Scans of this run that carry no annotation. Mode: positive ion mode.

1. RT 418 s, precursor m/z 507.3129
71.0870; 78 / 304.9020; 93 / 505.3152; 100 / 505.3591; 84

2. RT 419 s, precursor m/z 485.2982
247.2003; 48 / 478.2999; 62 / 482.2795; 100 / 483.2860; 58

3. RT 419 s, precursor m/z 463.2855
145.0669; 32 / 165.0954; 55 / 205.1227; 39 / 231.1355; 36 / 262.9222; 76 / 324.8983; 47 / 425.3540; 56 / 430.1313; 34 / 460.2587; 51 / 460.7678; 100 / 461.2706; 35

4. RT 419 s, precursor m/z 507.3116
133.0875; 3 / 157.0152; 4 / 339.2917; 13 / 504.7929; 7 / 507.3061; 100

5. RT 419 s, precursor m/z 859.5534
643.9528; 100 / 855.5653; 90 / 856.5941; 94

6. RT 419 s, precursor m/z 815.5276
133.0900; 92 / 155.0707; 100 / 331.1965; 97

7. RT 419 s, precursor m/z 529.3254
527.3184; 100

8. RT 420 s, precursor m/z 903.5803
177.1091; 3 / 903.5674; 100

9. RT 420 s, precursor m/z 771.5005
47.6561; 100 / 155.0683; 74

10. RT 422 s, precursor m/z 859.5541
87.0476; 83 / 133.0883; 100 / 142.9375; 74 / 226.9534; 76 / 292.2336; 76

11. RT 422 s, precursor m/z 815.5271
815.4000; 1 / 815.5128; 100

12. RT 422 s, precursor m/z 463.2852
165.0876; 32 / 166.0932; 50 / 177.0928; 34 / 426.3477; 40 / 460.2784; 57 / 460.7633; 100

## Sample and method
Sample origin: Homo sapiens
Acquired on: maXis
Preparation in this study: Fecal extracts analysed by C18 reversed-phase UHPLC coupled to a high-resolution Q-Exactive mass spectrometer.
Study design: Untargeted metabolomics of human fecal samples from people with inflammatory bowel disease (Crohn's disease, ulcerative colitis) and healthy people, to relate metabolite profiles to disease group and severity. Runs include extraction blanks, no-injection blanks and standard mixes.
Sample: clinical group: Crohn's disease; material: feces
Title: IBD Severity Part 2 Human Samples
Repository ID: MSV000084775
